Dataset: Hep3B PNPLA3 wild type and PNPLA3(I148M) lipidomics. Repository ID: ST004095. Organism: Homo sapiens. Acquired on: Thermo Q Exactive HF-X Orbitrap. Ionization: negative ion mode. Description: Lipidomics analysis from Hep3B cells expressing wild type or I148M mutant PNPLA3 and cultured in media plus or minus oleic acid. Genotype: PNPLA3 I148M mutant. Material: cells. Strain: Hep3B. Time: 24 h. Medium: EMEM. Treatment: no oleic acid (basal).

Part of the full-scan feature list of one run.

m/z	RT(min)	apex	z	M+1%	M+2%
922.6114	9.93	2.0e5	1	52	-
228.9054	9.93	8.4e4	-	-	-
212.9105	9.93	6.0e4	-	-	-
837.5487	9.94	2.9e5	1	31	-
754.4642	9.94	2.0e5	1	41	-
735.4925	9.94	1.2e5	-	-	-
271.0160	9.94	8.7e4	-	-	-
850.4855	9.94	8.5e4	-	-	-
314.1123	9.94	4.5e4	-	-	-
499.4357	9.94	4.2e4	-	-	-
744.5960	9.94	4.1e4	-	-	-
940.4562	9.96	5.7e4	-	-	-
664.4773	9.97	8.7e4	1	50	-
329.0326	9.97	7.7e4	-	-	-
911.5562	9.97	7.7e4	-	-	-
763.5623	9.99	1.9e5	1	48	-
787.4758	9.99	1.8e5	1	36	-
718.4824	9.99	1.7e5	-	-	-
740.5244	9.99	1.2e5	-	-	-
822.4527	9.99	8.0e4	-	-	-
300.0965	9.99	6.8e4	-	-	-
816.4360	9.99	5.6e4	-	-	-
264.9345	9.99	4.4e4	-	-	-
934.4380	9.99	4.2e4	-	-	-
242.1760	9.99	4.2e4	-	-	-
860.5383	10.00	2.9e5	1	49	-
780.4806	10.00	1.6e5	1	36	-
676.4922	10.00	1.4e5	1	53	-
848.4684	10.00	6.6e4	-	-	-
242.9943	10.00	5.7e4	-	-	-
1347.1348	10.00	5.0e4	-	-	-
783.5855	10.00	4.3e4	-	-	-
529.3899	10.02	1.0e5	-	-	-
474.2856	10.02	5.0e4	-	-	-
313.2383	10.02	4.9e4	-	-	-
813.4935	10.04	7.2e4	-	-	-
595.3253	10.04	4.9e4	-	-	-
862.5608	10.05	3.2e5	1	61	-
804.5016	10.05	1.0e5	-	-	-
1109.6944	10.05	8.7e4	-	-	-
1029.5110	10.05	6.5e4	-	-	-
830.4956	10.05	6.4e4	-	-	-
1297.7602	10.05	6.2e4	-	-	-
766.5627	10.05	4.7e4	-	-	-
761.4962	10.06	6.2e4	-	-	-
730.5479	10.08	2.8e5	1	63	-
960.5200	10.08	2.8e5	-	-	-
239.0922	10.08	5.6e4	-	-	-
785.5360	10.09	1.5e5	1	72	-
938.5260	10.09	1.1e5	-	-	-
1028.5077	10.09	1.1e5	-	-	-
818.6786	10.09	1.0e5	-	-	-
817.6901	10.11	2.1e5	-	-	-
766.5305	10.11	1.9e5	-	-	-
1672.0767	10.11	1.5e5	1	73	73
206.1358	10.11	1.3e5	-	-	-
1022.4901	10.11	1.2e5	1	66	-
1110.6912	10.11	7.9e4	-	-	-
297.1621	10.11	6.1e4	-	-	-
954.5027	10.12	2.6e5	1	51	20
759.5649	10.12	1.4e5	1	56	-
1580.0873	10.12	1.1e5	1	94	-
926.5918	10.12	1.1e5	-	-	-
825.1094	10.12	9.9e4	-	-	-
908.5063	10.12	9.2e4	1	64	-
206.3871	10.12	7.8e4	-	-	-
1529.0572	10.12	6.8e4	-	-	-
1538.0405	10.12	6.4e4	-	-	-
814.5161	10.14	1.5e5	-	-	-
206.1417	10.14	1.1e5	-	-	-
939.5282	10.14	7.9e4	-	-	-
216.8792	10.14	6.2e4	-	-	-
824.4530	10.15	3.4e5	1	61	-
961.5233	10.15	1.7e5	-	-	-
1630.1037	10.15	1.6e5	-	-	-
845.5193	10.15	1.3e5	-	-	-
830.5180	10.15	1.1e5	-	-	-
551.4790	10.15	6.5e4	-	-	-
1022.6617	10.17	3.6e5	1	58	26
1136.6549	10.17	2.1e5	1	55	-
1848.2119	10.17	2.0e5	1	94	46
824.0974	10.17	1.5e5	-	-	-
824.9635	10.17	1.4e5	2	153	-
927.5951	10.17	8.4e4	-	-	-
782.5340	10.17	7.8e4	-	-	-
383.3531	10.17	7.7e4	-	-	-
206.3924	10.17	6.9e4	-	-	-
918.5481	10.18	2.7e5	1	68	26
724.4932	10.18	1.2e5	1	73	-
703.5112	10.18	8.8e4	-	-	-
1631.1071	10.20	1.4e5	1	76	-
742.6321	10.20	7.6e4	-	-	-
872.5359	10.20	7.3e4	-	-	-
833.5187	10.21	3.5e5	-	-	-
1584.0238	10.21	6.4e4	-	-	-
895.5347	10.23	2.2e5	1	67	-
871.5344	10.24	1.8e5	-	-	-
1555.0763	10.24	1.2e5	-	-	-
934.4389	10.24	1.1e5	-	-	-
791.5482	10.24	9.1e4	-	-	-
816.6090	10.24	6.0e4	-	-	-
214.4715	10.26	2.5e5	-	-	-
736.8599	10.26	1.8e5	-	-	-
302.8291	10.26	9.4e4	-	-	-
715.6130	10.26	8.1e4	-	-	-
820.4542	10.26	8.0e4	-	-	-
1473.9911	10.27	3.1e5	1	111	58
1516.0373	10.27	3.1e5	1	100	58
866.4495	10.27	2.3e5	1	53	-
1542.0578	10.27	2.1e5	1	98	-
742.3488	10.27	1.8e5	-	-	-
736.1305	10.27	1.7e5	-	-	-
730.7050	10.27	1.7e5	-	-	-
1454.0209	10.27	8.9e4	1	89	-
838.5416	10.29	1.4e5	-	-	-
481.4623	10.29	1.0e5	-	-	-
872.4681	10.30	2.6e5	1	48	-
1492.0423	10.30	1.5e5	1	68	-
1485.0152	10.30	1.4e5	-	-	-
681.6154	10.30	7.5e4	-	-	-
221.1544	10.30	7.4e4	-	-	-
1500.0064	10.32	2.8e5	1	92	58
1519.0557	10.33	1.4e5	-	-	-
1544.0638	10.34	1.3e5	1	75	-
785.5325	10.34	1.3e5	1	78	-
795.5888	10.36	1.5e5	-	-	-
244.9852	10.36	1.3e5	-	-	-
816.6557	10.36	1.1e5	-	-	-
722.5890	10.36	9.3e4	-	-	-
1569.0762	10.36	7.2e4	-	-	-
815.5076	10.38	3.0e5	1	50	-
1526.0229	10.38	2.8e5	1	116	54
214.4751	10.38	1.8e5	-	-	-
1511.0308	10.38	1.7e5	1	81	-
762.8835	10.38	1.4e5	-	-	-
876.4951	10.38	1.2e5	-	-	-
482.3354	10.38	1.1e5	-	-	-
1433.1339	10.38	1.0e5	-	-	-
860.5852	10.38	8.7e4	-	-	-
741.5251	10.38	8.6e4	-	-	-
1480.0397	10.38	8.3e4	-	-	-
831.6480	10.38	8.2e4	-	-	-
892.4654	10.39	2.2e5	-	-	-
768.6798	10.39	1.2e5	-	-	-
762.9035	10.39	1.2e5	-	-	-
702.5871	10.39	1.1e5	-	-	-
293.1759	10.40	3.8e5	-	-	-
735.5812	10.40	2.4e5	-	-	-
898.4827	10.40	2.2e5	1	47	-
687.4800	10.40	1.5e5	-	-	-
508.4736	10.40	1.5e5	-	-	-
756.4110	10.40	1.5e5	-	-	-
1459.1525	10.40	1.2e5	-	-	-
798.6502	10.40	1.0e5	-	-	-
960.4549	10.40	9.2e4	-	-	-
694.4806	10.40	8.5e4	-	-	-
339.1996	10.40	8.3e4	-	-	-
966.4703	10.40	8.2e4	-	-	-
727.6006	10.42	1.9e5	1	53	-
1537.0452	10.42	1.5e5	1	95	-
571.4692	10.43	1.6e5	-	-	-
544.4500	10.43	1.1e5	-	-	-
271.2280	10.43	6.2e4	-	-	-
845.5972	10.45	1.6e5	-	-	-
823.6246	10.45	1.2e5	-	-	-
822.5301	10.45	1.1e5	-	-	-
737.5805	10.45	9.8e4	-	-	-
839.6149	10.45	9.0e4	-	-	-
878.5827	10.45	7.6e4	-	-	-
815.6521	10.46	2.0e5	-	-	-
909.5080	10.46	1.8e5	1	54	-
226.9781	10.46	1.5e5	-	-	-
829.5500	10.46	1.3e5	-	-	-
1549.0752	10.46	9.7e4	-	-	-
977.4966	10.46	7.8e4	-	-	-
221.1544	10.46	7.4e4	-	-	-
714.5528	10.48	2.4e5	1	58	-
860.6118	10.48	1.6e5	-	-	-
903.4920	10.48	1.4e5	1	62	-
773.9170	10.48	1.1e5	-	-	-
280.9831	10.48	6.4e4	-	-	-
909.5517	10.49	2.6e5	1	46	-
1094.6841	10.49	2.0e5	1	65	-
859.5859	10.49	2.0e5	-	-	-
754.5460	10.49	1.7e5	1	50	-
214.1346	10.49	1.4e5	-	-	-
249.9635	10.49	1.1e5	-	-	-
299.9190	10.49	1.1e5	-	-	-
271.0157	10.49	8.7e4	-	-	-
1553.0811	10.49	6.0e4	-	-	-
228.9055	10.49	5.7e4	-	-	-
216.8793	10.49	5.4e4	-	-	-
794.5563	10.51	3.2e5	1	34	-
699.6174	10.51	1.2e5	-	-	-
856.5328	10.51	1.1e5	-	-	-
1548.0715	10.51	1.0e5	-	-	-
300.0965	10.51	6.3e4	-	-	-
849.5631	10.52	2.5e5	-	-	-
740.5167	10.52	2.2e5	-	-	-
773.6406	10.52	1.1e5	-	-	-
796.5930	10.52	1.1e5	-	-	-
869.5369	10.52	8.5e4	-	-	-
773.6002	10.54	2.2e5	-	-	-
767.3047	10.54	9.6e4	-	-	-
795.6792	10.54	7.0e4	-	-	-
807.4999	10.54	5.7e4	-	-	-
864.5778	10.55	8.5e4	-	-	-
779.8417	10.55	8.4e4	-	-	-
222.8779	10.55	8.2e4	-	-	-
1476.0997	10.58	3.7e5	1	110	80
214.4746	10.58	2.1e5	-	-	-
707.4874	10.58	1.7e5	-	-	-
1504.1122	10.58	1.3e5	-	-	-
302.8280	10.58	7.8e4	-	-	-
748.1914	10.60	1.5e5	-	-	-
945.5110	10.60	1.4e5	-	-	-
818.4966	10.60	1.2e5	-	-	-
833.6015	10.60	1.1e5	-	-	-
831.5285	10.61	1.1e5	-	-	-
741.6484	10.63	2.5e5	-	-	-
742.6356	10.63	2.2e5	-	-	-
861.5444	10.63	1.8e5	1	55	-
1503.1113	10.63	1.4e5	-	-	-
951.5267	10.63	1.3e5	-	-	-
754.5758	10.63	1.2e5	-	-	-
1491.1085	10.63	1.1e5	1	72	-
784.5535	10.63	1.1e5	-	-	-
1465.0811	10.63	1.0e5	1	85	-
1529.1212	10.63	7.0e4	-	-	-
737.5378	10.64	2.3e5	1	48	-
1511.0895	10.64	1.3e5	-	-	-
877.5240	10.66	3.7e5	1	59	-
1518.1210	10.66	2.4e5	1	127	61
688.4955	10.67	1.5e5	-	-	-
820.5708	10.67	1.4e5	-	-	-
1622.1175	10.69	9.5e4	-	-	-
570.4655	10.69	9.4e4	-	-	-
597.4851	10.70	1.2e5	-	-	-
481.3324	10.73	2.0e5	-	-	-
792.5468	10.73	1.1e5	-	-	-
986.5351	10.73	1.0e5	-	-	-
212.6455	10.73	7.5e4	-	-	-
1656.1213	10.75	2.2e5	1	114	-
843.5936	10.75	1.7e5	-	-	-
850.1085	10.75	1.1e5	-	-	-
980.5192	10.75	1.1e5	-	-	-
212.6401	10.75	7.6e4	-	-	-
747.6104	10.76	3.9e5	-	-	-
473.2824	10.76	3.1e5	-	-	-
1453.0955	10.76	3.0e5	1	113	55
795.5870	10.76	1.0e5	-	-	-
686.4773	10.77	2.8e5	1	41	-
823.5498	10.77	2.6e5	-	-	-
1489.1690	10.77	1.6e5	-	-	-
831.6474	10.77	9.4e4	-	-	-
495.4779	10.77	9.3e4	-	-	-
519.3466	10.77	7.2e4	-	-	-
771.5181	10.79	3.3e5	-	-	-
722.6168	10.79	2.9e5	1	59	-
455.4106	10.79	2.0e5	-	-	-
743.5947	10.79	1.4e5	-	-	-
849.5657	10.79	1.4e5	-	-	-
206.9723	10.79	1.1e5	-	-	-
545.3469	10.79	1.0e5	-	-	-
795.5183	10.81	3.8e5	-	-	-
475.3599	10.81	3.5e5	-	-	-
562.2286	10.81	3.0e5	-	-	-
719.5866	10.81	2.9e5	-	-	-
473.3445	10.81	2.6e5	-	-	-
559.2276	10.81	2.5e5	-	-	-
781.6317	10.81	2.3e5	-	-	-
311.1686	10.81	2.2e5	-	-	-
806.5402	10.81	2.1e5	-	-	-
325.1842	10.81	2.0e5	-	-	-
467.4468	10.81	1.9e5	-	-	-
553.3379	10.81	1.7e5	-	-	-
820.5226	10.81	1.6e5	-	-	-
397.3687	10.81	1.5e5	-	-	-
483.4418	10.81	1.4e5	-	-	-
821.5320	10.81	1.4e5	-	-	-
433.3301	10.81	1.4e5	-	-	-
504.3551	10.81	1.1e5	-	-	-
481.4629	10.81	1.0e5	-	-	-
339.2000	10.81	9.3e4	-	-	-
732.4971	10.82	3.7e5	-	-	-
557.2289	10.82	3.0e5	-	-	-
1488.1659	10.82	2.0e5	-	-	-
914.5767	10.82	2.0e5	-	-	-
511.3263	10.82	1.7e5	-	-	-
485.2727	10.82	1.6e5	-	-	-
750.9150	10.82	1.5e5	-	-	-
242.1759	10.82	1.2e5	-	-	-
315.2538	10.82	1.2e5	-	-	-
329.2332	10.82	1.0e5	-	-	-
725.4971	10.82	9.0e4	-	-	-
227.0923	10.82	8.6e4	-	-	-
313.2385	10.82	6.4e4	-	-	-
659.4659	10.83	2.4e5	-	-	-
425.4001	10.83	1.6e5	-	-	-
880.4879	10.83	1.6e5	-	-	-
735.5818	10.83	1.6e5	-	-	-
750.1596	10.83	1.5e5	-	-	-
756.5562	10.83	1.5e5	-	-	-
411.3845	10.83	1.3e5	-	-	-
886.5059	10.83	1.1e5	-	-	-
1525.0474	10.83	1.0e5	-	-	-
741.5138	10.83	9.7e4	-	-	-
902.5899	10.83	9.7e4	-	-	-
244.9850	10.83	8.7e4	-	-	-
1462.0692	10.85	3.9e5	1	121	-
734.5360	10.85	2.7e5	-	-	-
768.6785	10.85	2.5e5	-	-	-
756.4118	10.85	2.3e5	-	-	-
531.3502	10.85	2.2e5	-	-	-
714.5002	10.85	2.0e5	-	-	-
745.5054	10.85	2.0e5	-	-	-
453.4312	10.85	2.0e5	-	-	-
479.3515	10.85	1.9e5	-	-	-
822.5313	10.85	1.9e5	-	-	-
439.4157	10.85	1.8e5	-	-	-
887.5567	10.85	1.8e5	-	-	-
721.5858	10.85	1.5e5	-	-	-
763.1282	10.85	1.4e5	-	-	-
757.3991	10.85	1.3e5	-	-	-
769.6967	10.85	1.1e5	-	-	-
752.5761	10.85	1.1e5	-	-	-
727.6011	10.85	1.1e5	-	-	-
297.1530	10.85	9.9e4	-	-	-
762.9059	10.86	2.7e5	1	51	-
830.5996	10.86	2.6e5	-	-	-
1447.1220	10.86	2.4e5	1	102	-
1582.1037	10.86	1.9e5	1	89	-
720.5904	10.86	1.8e5	-	-	-
816.6561	10.86	1.1e5	-	-	-
1568.0666	10.88	1.9e5	1	78	-
1465.0737	10.88	1.7e5	-	-	-
297.1622	10.88	9.4e4	-	-	-
1471.0478	10.91	1.8e5	-	-	-
1562.0352	10.91	1.7e5	-	-	-
892.4657	10.92	3.0e5	-	-	-
1479.1113	10.92	2.4e5	-	-	-
879.5889	10.95	2.2e5	-	-	-
713.5613	10.95	2.1e5	-	-	-
890.5251	10.95	2.1e5	-	-	-
906.5031	10.97	3.7e5	1	56	-
864.5749	10.97	2.5e5	-	-	-
1577.0804	10.98	3.7e5	-	-	-
793.5348	10.99	2.7e5	-	-	-
302.8293	10.99	2.0e5	-	-	-
886.5533	11.01	3.7e5	-	-	-
214.4694	11.01	3.6e5	-	-	-
1537.1167	11.01	2.9e5	-	-	-
721.5009	11.02	3.1e5	-	-	-
776.7004	11.02	3.1e5	-	-	-
771.2708	11.02	3.1e5	-	-	-
783.9048	11.02	2.9e5	-	-	-
1576.0781	11.02	2.6e5	-	-	-
716.4901	11.02	2.0e5	-	-	-
1570.0844	11.05	3.9e5	1	80	-
1546.0857	11.05	2.4e5	1	139	-
802.6473	11.07	3.3e5	-	-	-
1627.0965	11.07	2.0e5	-	-	-
840.5743	11.08	3.5e5	-	-	-
806.5735	11.08	3.3e5	-	-	-
819.6799	11.08	3.1e5	-	-	-
795.9770	11.08	1.8e5	-	-	-
928.6066	11.10	2.5e5	-	-	-
1587.1289	11.10	1.9e5	-	-	-
206.8910	11.11	1.2e5	-	-	-
206.8957	11.11	1.2e5	-	-	-
1562.1200	11.13	3.0e5	-	-	-
826.4430	11.13	2.6e5	-	-	-
206.6400	11.13	2.3e5	-	-	-
206.6455	11.13	1.8e5	-	-	-
748.5161	11.13	1.4e5	-	-	-
1635.1422	11.14	3.8e5	-	-	-
1611.1352	11.14	2.5e5	-	-	-
827.1294	11.14	1.4e5	-	-	-
776.9625	11.15	2.9e5	-	-	-
956.5211	11.17	1.7e5	-	-	-
756.4790	11.18	3.5e5	1	63	-
1634.1361	11.18	3.0e5	-	-	-
325.1845	11.18	1.2e5	-	-	-
920.5658	11.20	3.6e5	-	-	-
425.4005	11.20	1.5e5	-	-	-
935.5963	11.21	3.6e5	1	52	-
792.5518	11.21	3.5e5	-	-	-
1567.0772	11.21	2.0e5	-	-	-
770.5805	11.23	2.0e5	-	-	-
860.5459	11.24	3.4e5	-	-	-
1566.0745	11.26	3.5e5	-	-	-
856.5126	11.26	2.8e5	-	-	-
1429.0091	11.26	1.9e5	-	-	-
303.2331	11.26	1.7e5	-	-	-
732.6980	11.27	3.6e5	-	-	-
744.3889	11.27	3.5e5	-	-	-
873.5495	11.27	2.6e5	-	-	-
745.4072	11.27	1.7e5	-	-	-
1575.0435	11.29	2.9e5	-	-	-
522.4897	11.29	2.1e5	-	-	-
